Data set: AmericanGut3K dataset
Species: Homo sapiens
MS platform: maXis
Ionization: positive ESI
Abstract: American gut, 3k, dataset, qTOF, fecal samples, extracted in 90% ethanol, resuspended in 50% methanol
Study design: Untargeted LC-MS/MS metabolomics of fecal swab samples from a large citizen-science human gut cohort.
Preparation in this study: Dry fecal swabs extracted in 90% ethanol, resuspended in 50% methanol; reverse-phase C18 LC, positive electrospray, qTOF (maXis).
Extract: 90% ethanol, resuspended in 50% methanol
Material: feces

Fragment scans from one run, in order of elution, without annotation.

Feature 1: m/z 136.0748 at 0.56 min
86.094 = 31
87.099 = 25
91.052 = 155
92.057 = 33
119.047 = 133
136.076 = 999

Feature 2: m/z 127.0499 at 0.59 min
84.039 = 70
84.959 = 202
86.096 = 39
109.031 = 59
109.068 = 37
110.020 = 189
127.048 = 999

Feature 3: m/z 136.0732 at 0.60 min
87.098 = 86
91.055 = 211
107.042 = 65
112.085 = 110
117.040 = 56
119.051 = 134
125.973 = 86
136.075 = 999

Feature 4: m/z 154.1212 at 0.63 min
91.039 = 84
110.036 = 47
112.970 = 72
116.932 = 65
117.069 = 45
120.032 = 74
125.072 = 45
131.975 = 49
140.056 = 70
154.121 = 999

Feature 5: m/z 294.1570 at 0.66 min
97.077 = 95
124.110 = 116
126.053 = 218
127.042 = 92
128.105 = 72
138.023 = 78
138.057 = 443
143.055 = 102
144.063 = 55
144.106 = 136
161.067 = 89
164.105 = 92
168.067 = 116
178.084 = 61
186.061 = 89
200.124 = 78
205.192 = 68
210.080 = 82
219.025 = 65
221.108 = 82
228.120 = 95
230.135 = 488
231.145 = 164
235.057 = 78
248.148 = 61
249.143 = 85
258.133 = 286
259.139 = 78
268.790 = 68
276.111 = 385
276.141 = 999
277.146 = 436
278.009 = 65
283.047 = 112
290.898 = 89
294.159 = 181

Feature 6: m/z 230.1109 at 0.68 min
86.990 = 84
106.939 = 76
115.092 = 79
127.050 = 48
134.998 = 51
142.941 = 98
144.961 = 68
151.049 = 87
152.939 = 62
159.082 = 96
171.055 = 59
184.096 = 68
195.122 = 56
205.996 = 68
207.036 = 65
210.124 = 56
211.067 = 70
211.097 = 56
212.101 = 73
223.019 = 70
230.114 = 999

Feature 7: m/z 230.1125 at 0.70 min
96.042 = 50
124.114 = 105
141.064 = 69
143.996 = 87
184.068 = 58
184.111 = 129
185.985 = 69
191.032 = 87
197.091 = 76
202.215 = 82
207.035 = 87
211.001 = 50
212.100 = 66
218.022 = 66
226.954 = 61
228.098 = 47
230.113 = 999

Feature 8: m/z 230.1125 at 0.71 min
116.073 = 61
119.000 = 58
141.067 = 58
142.085 = 64
154.987 = 104
167.081 = 56
167.104 = 69
176.981 = 76
183.107 = 56
184.105 = 104
186.023 = 99
199.093 = 86
201.018 = 66
207.020 = 46
212.977 = 66
213.090 = 48
215.069 = 74
230.111 = 999

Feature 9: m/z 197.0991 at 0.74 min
96.045 = 734
101.059 = 999
111.080 = 342
113.059 = 256
129.027 = 154
131.087 = 145
134.084 = 196
146.024 = 239
152.082 = 376
154.939 = 154
170.078 = 273
174.971 = 239
179.041 = 273
179.095 = 256

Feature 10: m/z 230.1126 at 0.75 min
115.088 = 60
117.960 = 45
124.053 = 54
138.102 = 54
148.084 = 65
159.116 = 69
171.064 = 63
175.028 = 47
184.103 = 152
189.055 = 49
211.107 = 40
221.033 = 51
230.112 = 999

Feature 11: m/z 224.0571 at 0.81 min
103.084 = 71
120.054 = 41
131.083 = 54
134.061 = 139
136.012 = 63
144.042 = 78
149.025 = 37
162.055 = 999
163.056 = 47
164.032 = 39
178.059 = 61
179.067 = 41
186.979 = 57
191.039 = 54
194.949 = 27
205.159 = 51
206.045 = 130
206.204 = 37
207.027 = 39
207.056 = 49
207.108 = 64
208.022 = 41
209.016 = 39
215.056 = 63
216.063 = 30

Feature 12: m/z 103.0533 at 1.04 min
77.039 = 81
84.960 = 40
88.024 = 57
90.020 = 54
95.047 = 36
103.053 = 999

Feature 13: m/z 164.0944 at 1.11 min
103.050 = 42
107.052 = 38
118.941 = 40
120.080 = 999
139.977 = 44
140.030 = 53
149.072 = 44
164.091 = 165

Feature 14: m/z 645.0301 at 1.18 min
198.940 = 500
270.095 = 999
338.162 = 625
354.985 = 656
357.942 = 843
418.001 = 718
435.746 = 500
448.810 = 625
486.552 = 812
497.118 = 531
505.561 = 500
515.158 = 749
581.083 = 780
625.057 = 718
642.170 = 656

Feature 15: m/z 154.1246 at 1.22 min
91.054 = 85
142.970 = 97
150.064 = 77
154.122 = 999

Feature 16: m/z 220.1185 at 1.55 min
87.043 = 70
90.055 = 53
113.059 = 67
124.073 = 73
148.058 = 82
149.118 = 108
150.001 = 55
154.939 = 53
177.119 = 67
184.054 = 91
184.095 = 161
185.106 = 73
189.093 = 50
197.933 = 64
202.095 = 55
220.120 = 999

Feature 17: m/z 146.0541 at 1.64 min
84.959 = 999
99.048 = 232
117.068 = 304
119.048 = 405
127.036 = 796
128.050 = 651
128.948 = 318
144.050 = 521

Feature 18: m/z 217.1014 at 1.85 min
98.091 = 86
111.048 = 74
116.074 = 129
157.088 = 49
174.992 = 58
176.933 = 89
197.144 = 67
199.995 = 83
217.102 = 999

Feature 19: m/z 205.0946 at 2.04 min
142.064 = 59
143.073 = 55
144.085 = 78
146.058 = 388
146.082 = 90
147.063 = 74
155.060 = 52
159.089 = 48
177.048 = 45
186.090 = 50
186.160 = 50
187.087 = 50
188.069 = 999
191.074 = 95

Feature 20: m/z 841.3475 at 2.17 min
113.060 = 101
143.068 = 405
151.084 = 101
161.082 = 68
167.060 = 81
180.102 = 81
186.083 = 91
203.084 = 318
204.093 = 143
221.102 = 999
249.068 = 91
258.130 = 84
261.159 = 120
279.145 = 107
383.097 = 130
383.154 = 392
400.111 = 130
430.775 = 114
441.161 = 149
492.880 = 104
503.154 = 71
560.195 = 71
586.078 = 81
594.032 = 84
602.004 = 97
602.095 = 71
609.013 = 84
616.036 = 110
622.033 = 84
661.545 = 133
670.550 = 78
707.936 = 68
720.963 = 75
746.998 = 91
837.343 = 78
838.195 = 91

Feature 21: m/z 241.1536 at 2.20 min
89.058 = 999
90.061 = 441
91.065 = 133
98.063 = 95
108.070 = 78
133.084 = 648
133.108 = 64
134.087 = 339
135.030 = 69
135.089 = 57
151.092 = 52
161.102 = 71
162.054 = 55
172.990 = 45
177.092 = 59
177.114 = 202
178.112 = 263
179.116 = 59
180.106 = 116
188.969 = 55
195.124 = 81
195.149 = 50
196.031 = 50
196.128 = 71
216.986 = 81
219.121 = 76
223.144 = 59
225.153 = 57
227.167 = 109
239.150 = 190
241.155 = 183

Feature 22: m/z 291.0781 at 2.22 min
86.032 = 46
117.070 = 39
135.116 = 44
136.109 = 34
141.049 = 37
151.099 = 53
154.968 = 23
162.014 = 34
164.108 = 44
177.042 = 102
178.046 = 29
179.071 = 45
188.968 = 30
195.053 = 73
201.043 = 33
207.056 = 29
209.073 = 58
211.093 = 27
218.093 = 30
221.070 = 53
225.069 = 29
231.083 = 75
239.079 = 37
243.023 = 33
245.107 = 33
246.079 = 46
250.962 = 22
262.026 = 29
265.091 = 68
274.123 = 39
274.148 = 37
289.087 = 999
291.076 = 473

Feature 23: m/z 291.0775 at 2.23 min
119.003 = 34
130.083 = 28
146.055 = 46
169.026 = 21
181.037 = 30
184.098 = 34
187.146 = 30
195.026 = 34
198.119 = 51
208.056 = 25
221.029 = 28
221.073 = 41
231.090 = 41
231.885 = 35
233.069 = 79
237.072 = 38
239.081 = 26
243.015 = 39
247.083 = 26
251.078 = 29
273.088 = 83
273.127 = 38
273.152 = 32
274.069 = 26
274.136 = 84
286.067 = 24
288.991 = 39
289.090 = 999
289.211 = 30

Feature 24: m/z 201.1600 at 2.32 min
86.096 = 316
118.080 = 88
128.109 = 281
142.124 = 50
145.103 = 52
145.133 = 809
146.963 = 55
152.076 = 62
158.960 = 185
159.151 = 216
160.057 = 45
160.966 = 57
176.969 = 97
178.115 = 114
194.987 = 43
201.161 = 999

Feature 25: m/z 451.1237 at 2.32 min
120.045 = 79
132.061 = 48
145.101 = 57
169.128 = 50
171.040 = 77
212.985 = 72
216.994 = 55
223.109 = 48
256.922 = 53
257.011 = 48
258.048 = 50
259.021 = 48
261.108 = 57
284.115 = 57
299.079 = 55
310.202 = 53
314.091 = 64
324.162 = 46
329.946 = 75
331.174 = 81
340.232 = 94
342.238 = 64
347.197 = 81
348.162 = 77
351.129 = 55
355.947 = 55
359.240 = 125
374.114 = 83
381.034 = 50
389.814 = 81
421.989 = 79
426.011 = 90
436.234 = 88
449.258 = 138
449.295 = 79
451.124 = 999

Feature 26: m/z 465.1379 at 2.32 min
89.059 = 71
212.868 = 40
220.996 = 40
225.006 = 60
226.990 = 64
239.123 = 46
239.163 = 68
243.057 = 46
251.945 = 88
252.913 = 42
258.922 = 49
283.112 = 44
283.176 = 55
305.154 = 64
310.938 = 82
315.069 = 53
319.193 = 35
331.071 = 37
331.203 = 40
334.993 = 40
347.165 = 40
347.932 = 57
362.668 = 49
371.160 = 57
391.241 = 40
404.002 = 44
406.074 = 66
417.046 = 46
418.085 = 66
441.062 = 64
446.143 = 49
462.218 = 57
463.043 = 46
463.132 = 44
463.303 = 35
465.139 = 999

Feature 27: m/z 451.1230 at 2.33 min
113.976 = 108
116.072 = 80
149.073 = 69
164.073 = 62
165.167 = 64
170.001 = 67
177.048 = 64
183.002 = 85
193.045 = 92
195.078 = 175
197.007 = 87
223.075 = 51
230.113 = 54
239.086 = 46
246.056 = 98
286.096 = 49
287.093 = 59
301.184 = 82
305.141 = 49
308.077 = 51
309.128 = 59
317.131 = 85
317.184 = 72
331.170 = 118
332.222 = 67
354.085 = 87
355.671 = 108
365.202 = 87
382.167 = 116
415.203 = 54
435.202 = 64
436.220 = 74
448.167 = 113
449.153 = 92
449.222 = 59
451.120 = 999

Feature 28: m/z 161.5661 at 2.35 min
98.971 = 216
113.035 = 194
115.040 = 261
122.040 = 268
124.992 = 134
126.048 = 283
135.049 = 410
137.012 = 268
139.053 = 999
144.994 = 171
145.015 = 254
148.057 = 425
159.026 = 246

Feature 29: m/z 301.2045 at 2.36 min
89.058 = 209
133.085 = 255
177.112 = 131
195.121 = 25
283.175 = 999
284.178 = 120
285.182 = 20

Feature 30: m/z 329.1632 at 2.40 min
87.042 = 102
89.058 = 56
103.038 = 822
103.074 = 162
104.041 = 54
119.069 = 56
131.070 = 26
133.085 = 62
147.064 = 239
163.096 = 87
191.092 = 200
192.093 = 27
207.123 = 59
209.100 = 70
235.118 = 79
265.128 = 999
266.133 = 152
267.132 = 29
311.133 = 579
312.140 = 65
313.134 = 43
